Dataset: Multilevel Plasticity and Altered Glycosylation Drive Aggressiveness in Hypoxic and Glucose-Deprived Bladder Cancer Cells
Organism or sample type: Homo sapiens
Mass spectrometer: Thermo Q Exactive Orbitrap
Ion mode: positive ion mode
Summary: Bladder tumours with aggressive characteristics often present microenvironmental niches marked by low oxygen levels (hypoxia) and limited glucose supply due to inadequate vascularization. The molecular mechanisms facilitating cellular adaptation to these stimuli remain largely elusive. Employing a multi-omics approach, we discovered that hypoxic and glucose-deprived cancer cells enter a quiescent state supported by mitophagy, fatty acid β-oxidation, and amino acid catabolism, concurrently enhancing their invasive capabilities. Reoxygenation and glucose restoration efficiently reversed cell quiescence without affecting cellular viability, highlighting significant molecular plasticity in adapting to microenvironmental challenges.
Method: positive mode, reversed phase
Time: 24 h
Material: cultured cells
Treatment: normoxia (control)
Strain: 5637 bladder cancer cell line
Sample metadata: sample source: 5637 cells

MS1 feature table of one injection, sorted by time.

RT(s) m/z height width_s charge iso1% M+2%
92 160.9726 4.8e4 12 - - -
93 177.1023 1.4e5 13 - - -
93 223.9193 7.6e4 31 - - -
93 183.1380 6.8e4 23 - - -
93 233.9597 6.4e4 25 - - -
93 274.9013 5.8e4 16 - - -
93 142.9665 5.5e4 12 - - -
94 310.1759 1.5e5 10 - - -
94 87.0047 1.3e5 57 - - -
94 141.9646 1.2e5 231 - - -
94 113.9700 1.0e5 23 - - -
94 258.8861 9.0e4 68 - - -
94 237.9084 8.0e4 30 - - -
94 120.9810 5.1e4 9 - - -
95 208.9438 2.0e5 49 - - -
95 164.1071 1.1e5 22 - - -
95 203.0589 8.1e4 36 - - -
95 347.8172 7.6e4 6 - - -
95 261.8876 7.2e4 10 - - -
95 143.1258 7.0e4 37 - - -
97 276.8965 3.8e5 69 - - -
97 99.0142 3.6e5 10 - - -
97 162.0583 2.0e5 5 - - -
97 173.0785 2.0e5 9 - - -
97 136.0161 2.0e5 22 - - -
97 219.8978 1.2e5 69 - - -
97 139.0207 9.3e4 26 - - -
97 99.5128 9.2e4 28 - - -
97 318.8862 7.7e4 21 - - -
97 161.0388 6.4e4 8 - - -
98 151.0965 1.0e5 23 - - -
98 138.0280 8.3e4 56 - - -
98 129.0548 7.3e4 56 - - -
98 141.9529 6.8e4 62 - - -
98 204.0446 5.6e4 6 - - -
99 172.9966 1.0e5 129 - - -
99 176.9594 7.4e4 7 - - -
101 84.0120 5.5e4 9 - - -
102 164.0739 3.7e5 5 - - -
103 113.9599 1.4e5 35 - - -
103 127.0470 8.4e4 22 - - -
103 173.9565 8.2e4 15 - - -
103 176.0318 7.8e4 25 - - -
103 249.1847 7.0e4 14 - - -
103 113.9774 6.6e4 9 - - -
103 172.1695 6.5e4 6 - - -
103 172.1121 6.2e4 12 - - -
103 109.0764 5.4e4 17 - - -
104 107.0495 3.2e5 6 - - -
104 209.0920 2.2e5 5 - - -
104 77.9994 1.5e5 265 - - -
104 113.9975 1.4e5 9 - - -
104 136.0048 1.2e5 34 - - -
104 246.9356 1.0e5 73 - - -
104 164.1151 7.6e4 57 - - -
106 93.0705 8.1e4 60 - - -
106 162.0995 6.7e4 34 - - -
106 171.1020 5.7e4 18 - - -
107 195.1228 3.3e5 8 - - -
107 110.5221 2.4e5 18 - - -
107 90.0090 2.3e5 34 - - -
107 243.1828 1.7e5 6 - - -
107 169.9977 1.5e5 65 - - -
107 112.0066 1.3e5 131 - - -
107 120.0445 1.2e5 9 - - -
107 217.1043 1.1e5 5 - - -
108 498.2686 3.2e5 5 - - -
108 150.0914 6.7e4 30 - - -
108 134.0967 5.8e4 15 - - -
110 529.7900 3.4e5 4 - - -
110 113.9599 1.3e5 14 - - -
110 275.8996 1.0e5 81 - - -
110 88.1127 7.1e4 60 - - -
111 90.0090 2.5e5 8 - - -
111 128.1435 1.9e5 9 - - -
111 98.5156 9.5e4 22 - - -
112 113.9963 1.8e5 45 - - -
112 285.8938 6.4e4 17 - - -
112 167.9819 6.1e4 23 - - -
113 121.0289 2.1e5 128 - - -
113 83.0394 9.5e4 23 - - -
113 222.9608 7.6e4 23 - - -
113 117.9598 6.9e4 25 - - -
113 136.0837 5.8e4 8 - - -
115 110.5221 3.5e5 10 - - -
115 239.1488 2.2e5 6 - - -
115 827.7526 1.9e5 5 - - -
115 110.0236 7.8e4 10 - - -
115 98.4865 5.8e4 9 - - -
116 223.0965 7.7e4 42 - - -
117 494.9224 3.1e5 4 - - -
117 136.0164 2.1e5 32 - - -
117 113.9596 1.6e5 24 - - -
119 618.3233 3.5e5 6 - - -
119 144.0807 3.2e5 10 - - -
119 113.9668 3.1e5 15 - - -
119 176.0740 2.7e5 6 - - -
119 617.6966 2.6e5 5 - - -
119 823.4263 1.8e5 5 3 175 -
119 207.9853 7.0e4 47 - - -
120 823.5931 3.4e5 5 - - -
120 706.5108 3.3e5 5 - - -
120 294.9930 3.3e5 4 - - -
120 117.0576 3.1e5 4 - - -
120 549.3993 2.0e5 6 - - -
120 705.7946 2.0e5 8 - - -
120 549.6220 1.8e5 6 - - -
120 618.4490 1.4e5 11 - - -
120 155.0024 1.3e5 106 - - -
120 226.1801 9.6e4 11 - - -
120 131.0858 8.0e4 65 - - -
120 244.9468 7.3e4 70 - - -
121 431.4269 3.7e5 5 - - -
121 478.4863 2.8e5 4 - - -
121 281.1130 2.2e5 5 - - -
121 478.7369 1.7e5 6 - - -
121 549.5107 1.5e5 10 - - -
121 148.1120 1.3e5 24 - - -
121 185.1176 1.1e5 29 - - -
121 113.9513 8.1e4 11 - - -
122 121.1014 2.8e5 328 - - -
122 90.0090 2.7e5 14 - - -
122 130.9775 1.4e5 299 - - -
122 242.0347 6.8e4 37 - - -
124 260.9242 2.2e5 116 - - -
124 241.0835 1.0e5 10 - - -
124 157.0761 6.8e4 8 - - -
126 248.9005 2.0e5 235 - - -
126 214.0399 1.5e5 83 - - -
126 206.1174 1.0e5 22 - - -
126 164.1071 7.3e4 6 - - -
126 229.8930 6.6e4 18 - - -
127 123.0807 3.3e5 75 - - -
127 344.2278 2.9e5 8 - - -
127 149.0962 2.6e5 139 - - -
127 140.9513 2.3e5 251 - - -
127 300.2001 1.6e5 15 - - -
127 87.0047 9.5e4 33 - - -
129 502.7631 3.6e5 5 - - -
129 150.1277 2.0e5 96 - - -
129 130.1228 1.1e5 84 - - -
129 93.0705 6.2e4 14 - - -
129 127.0215 5.6e4 9 - - -
130 109.0228 3.1e5 28 - - -
130 107.0727 7.0e4 10 - - -
130 109.0764 6.3e4 30 - - -
130 119.9888 5.7e4 24 - - -
130 130.9330 5.6e4 11 - - -
131 105.0703 1.6e5 88 - - -
131 138.0912 1.2e5 29 - - -
131 164.1151 7.3e4 54 - - -
131 172.0185 5.7e4 9 - - -
132 388.2539 2.7e5 5 - - -
132 208.9548 1.0e5 156 - - -
132 156.1019 9.8e4 5 - - -
132 179.0719 7.6e4 16 - - -
132 129.0540 6.7e4 25 - - -
132 141.9137 6.7e4 26 - - -
132 161.0389 6.3e4 9 - - -
132 180.9600 5.7e4 14 - - -
134 113.9600 1.6e5 39 - - -
134 139.0753 1.3e5 151 - - -
134 223.1539 9.9e4 8 - - -
134 99.5128 7.6e4 14 - - -
134 203.0589 7.1e4 26 - - -
134 98.9759 6.9e4 14 - - -
134 202.1019 6.6e4 20 - - -
134 189.1104 5.1e4 14 - - -
135 102.5360 2.7e5 25 - - -
135 136.0163 2.1e5 37 - - -
135 512.4755 1.6e5 45 - - -
135 127.0470 1.0e5 55 - - -
135 107.0731 9.4e4 8 - - -
135 347.8175 6.6e4 13 - - -
136 109.0227 3.7e5 8 - - -
136 223.0938 2.6e5 18 - - -
136 122.0603 2.0e5 465 - - -
136 239.0678 1.5e5 20 - - -
136 232.9284 7.5e4 39 - - -
136 153.0545 5.7e4 18 - - -
137 218.1387 1.8e5 19 - - -
137 144.1748 1.0e5 14 - - -
137 201.1124 8.9e4 15 - - -
137 191.0237 6.4e4 20 - - -
139 137.0961 1.7e5 319 - - -
139 156.1383 6.5e4 25 - - -
140 160.9868 8.3e4 161 - - -
141 219.1128 2.8e5 5 - - -
141 193.1437 1.5e5 11 - - -
141 117.0913 8.5e4 26 - - -
141 124.0760 6.9e4 30 - - -
143 172.1121 3.1e5 11 - - -
143 217.0384 2.6e5 254 - - -
143 103.0168 1.0e5 173 - - -
143 171.0918 8.9e4 9 - - -
143 537.1657 7.2e4 38 - - -
143 150.9511 7.0e4 13 - - -
143 224.9272 5.4e4 14 - - -
144 190.9443 1.4e5 176 - - -
144 74.0689 6.8e4 19 - - -
144 127.0214 6.2e4 9 - - -
145 139.1230 2.5e5 8 - - -
145 251.1253 2.1e5 9 - - -
145 109.0652 1.9e5 279 - - -
145 113.9602 1.8e5 44 - - -
145 229.1435 1.2e5 8 - - -
145 114.9612 1.0e5 255 - - -
145 215.1642 7.8e4 37 - - -
145 289.9269 7.0e4 16 - - -
146 135.9790 2.4e5 71 - - -
146 113.9313 1.9e5 71 - - -
146 125.9643 1.9e5 249 - - -
146 162.9737 7.6e4 28 - - -
146 143.0454 7.1e4 11 - - -
146 81.0535 7.0e4 9 - - -
146 136.0378 6.9e4 10 - - -
146 113.9764 6.3e4 10 - - -
146 158.0363 5.4e4 8 - - -
148 127.0756 2.2e5 396 - - -
148 169.0859 1.9e5 26 - - -
148 199.1805 6.3e4 15 - - -
148 107.0496 5.1e4 10 - - -
149 157.0833 6.8e4 9 - - -
149 131.0857 6.6e4 19 - - -
150 151.0754 1.2e5 281 - - -
150 134.0967 6.8e4 28 - - -
151 223.1540 2.0e5 8 - - -
151 237.1697 1.2e5 6 - - -
151 190.1590 7.4e4 16 - - -
151 143.0451 7.2e4 10 - - -
151 164.1071 6.7e4 31 - - -
153 90.0090 3.0e5 25 - - -
153 86.0607 8.1e4 93 - - -
154 193.0653 2.4e5 198 - - -
154 162.9494 9.6e4 140 - - -
154 219.9725 7.3e4 25 - - -
154 145.0647 6.9e4 5 - - -
155 98.5154 9.5e4 54 - - -
155 108.0009 8.3e4 26 - - -
155 102.0635 7.0e4 23 - - -
155 229.8929 6.1e4 11 - - -
156 347.0322 1.4e5 6 - - -
156 178.9460 7.9e4 64 - - -
156 154.4858 7.5e4 26 - - -
156 117.9598 7.1e4 19 - - -
156 149.9528 7.1e4 10 - - -
158 156.9840 6.0e4 8 - - -
159 347.2038 2.9e5 6 - - -
159 143.0453 8.1e4 9 - - -
159 98.9759 6.4e4 11 - - -
160 153.0910 3.4e5 46 - - -
160 136.0281 2.2e5 9 - - -
160 125.9913 6.7e4 24 - - -
160 137.0000 6.5e4 14 - - -
160 159.1167 6.2e4 34 - - -
160 101.9847 6.1e4 11 - - -
160 75.0812 5.7e4 10 - - -
161 182.1904 3.0e5 5 - - -
161 251.1253 1.8e5 14 - - -
161 181.0861 1.5e5 19 - - -
161 246.1699 8.1e4 5 - - -
161 181.1587 7.9e4 24 - - -
161 186.1279 6.1e4 5 - - -
163 193.1224 1.3e5 15 - - -
163 199.0968 1.0e5 19 - - -
163 175.1118 7.7e4 21 - - -
164 136.0384 1.2e5 14 - - -
164 113.9769 9.0e4 14 - - -
165 216.1231 1.2e5 19 - - -
166 256.0630 1.6e5 6 - - -
166 136.0049 1.5e5 20 - - -
166 95.0861 1.3e5 345 - - -
166 113.9512 1.2e5 19 - - -
166 154.9784 9.5e4 33 - - -
166 115.9578 5.8e4 20 - - -
168 90.0090 3.5e5 15 - - -
168 153.1387 2.7e5 5 - - -
168 172.1332 2.2e5 14 - - -
168 194.1151 1.8e5 11 - - -
168 113.9708 1.6e5 19 - - -
168 158.9488 1.2e5 236 - - -
168 127.0214 7.9e4 50 - - -
168 193.1588 7.0e4 49 - - -
169 110.0235 1.4e5 21 - - -
169 98.5155 1.3e5 123 - - -
169 195.1018 1.1e5 315 - - -
169 166.0864 6.8e4 10 - - -
169 329.9330 6.5e4 6 - - -
169 104.0091 5.7e4 8 - - -
170 143.5508 1.8e5 8 - - -
170 133.0650 1.2e5 374 - - -
170 152.0545 1.2e5 5 - - -
170 412.9839 1.2e5 6 - - -
170 225.0702 8.5e4 5 - - -
170 131.1627 7.5e4 9 - - -
170 129.0548 6.8e4 6 - - -
171 147.0804 3.4e5 13 - - -
171 135.0606 2.0e5 9 - - -
171 265.0156 1.6e5 10 - - -
171 189.1101 1.4e5 14 - - -
171 423.9773 1.1e5 6 - - -
171 283.0261 1.1e5 6 - - -
171 237.0208 8.6e4 5 - - -
171 528.4987 7.2e4 29 - - -
173 206.1176 7.3e4 21 - - -
173 219.9725 7.3e4 15 - - -
173 163.5624 6.9e4 6 - - -
173 149.0599 6.6e4 14 - - -
174 90.0090 3.5e5 9 - - -
174 273.1671 2.7e5 9 - - -
174 184.1334 2.0e5 5 - - -
174 136.0164 2.0e5 74 - - -
174 202.1018 9.3e4 141 - - -
174 156.1384 7.5e4 8 - - -
174 148.0759 7.0e4 9 - - -
175 153.0545 8.1e4 8 - - -
176 113.9603 1.6e5 38 - - -
176 136.0315 1.3e5 21 - - -
176 245.9479 1.1e5 200 - - -
176 74.5313 9.2e4 58 - - -
176 209.1537 7.8e4 30 - - -
176 199.0294 7.6e4 13 - - -
176 143.0349 7.4e4 10 - - -
176 141.1273 7.3e4 26 - - -
176 215.1643 7.0e4 19 - - -
176 93.0704 6.6e4 19 - - -
176 164.1264 6.2e4 10 - - -
176 124.0760 6.2e4 14 - - -
178 143.0338 1.0e5 109 - - -
178 225.1095 7.2e4 28 - - -
178 190.1227 7.0e4 29 - - -
178 125.9815 6.0e4 31 - - -
178 138.0912 5.9e4 11 - - -
179 174.1853 1.8e5 6 - - -
179 154.9384 1.4e5 69 - - -
179 154.4859 8.6e4 13 - - -
179 83.0862 8.6e4 138 - - -
180 72.9378 2.5e5 264 - - -
180 140.1150 8.1e4 36 - - -
180 131.0858 7.1e4 23 - - -
180 240.0478 6.2e4 10 - - -
180 232.9285 5.6e4 25 - - -
181 97.9693 3.5e5 313 - - -
181 262.2375 3.0e5 5 - - -
181 111.9848 2.8e5 313 - - -
181 74.0330 9.2e4 31 - - -
181 126.0240 8.4e4 162 - - -
181 98.5386 7.7e4 109 - - -
181 179.0719 7.5e4 55 - - -
181 199.1806 6.0e4 10 - - -
183 383.2636 1.5e5 11 - - -
183 254.0472 9.6e4 15 - - -
183 177.0911 8.8e4 80 - - -
183 462.1467 6.3e4 17 - - -
183 87.0047 5.9e4 7 - - -
184 144.0367 1.1e5 176 - - -
184 178.1590 1.0e5 35 - - -
184 222.9609 8.9e4 108 - - -
184 149.9529 6.9e4 9 - - -
185 217.1072 2.6e5 11 - - -
185 136.0383 1.3e5 91 - - -
185 113.9769 1.1e5 28 - - -
185 227.1641 1.1e5 11 - - -
185 267.1565 1.0e5 10 - - -
185 202.1438 7.9e4 6 - - -
185 445.1199 7.9e4 46 - - -
185 168.1244 7.5e4 69 - - -
185 149.0296 6.2e4 15 - - -
186 113.9510 1.1e5 13 - - -
186 157.0834 7.7e4 21 - - -
186 113.9697 7.5e4 6 - - -
186 175.1118 7.2e4 6 - - -
186 129.0544 6.7e4 8 - - -
186 101.9848 5.5e4 14 - - -
188 143.0851 1.2e5 139 - - -
188 108.0009 7.9e4 20 - - -
188 181.9798 7.5e4 9 - - -
188 498.4597 6.7e4 10 - - -
189 154.9669 1.5e5 287 - - -
189 197.0373 7.3e4 18 - - -
190 268.0854 3.3e5 5 - - -
190 254.0965 2.3e5 5 - - -
190 251.1641 2.0e5 11 - - -
190 171.1019 1.3e5 96 - - -
190 126.9556 8.2e4 26 - - -
191 197.1173 2.4e5 12 - - -
191 309.1670 9.2e4 6 - - -
191 249.1848 7.9e4 100 - - -
191 302.9140 7.7e4 13 - - -
191 199.9880 6.2e4 8 - - -
191 247.2056 5.7e4 11 - - -
193 186.1853 1.3e5 6 - - -
193 83.0394 1.2e5 158 - - -
193 610.1830 7.0e4 17 - - -
194 90.0090 3.3e5 20 - - -
194 112.0183 8.6e4 50 - - -
194 98.5158 8.3e4 11 - - -
194 134.0967 6.8e4 16 - - -
194 193.1588 6.3e4 14 - - -
194 151.0966 5.5e4 20 - - -
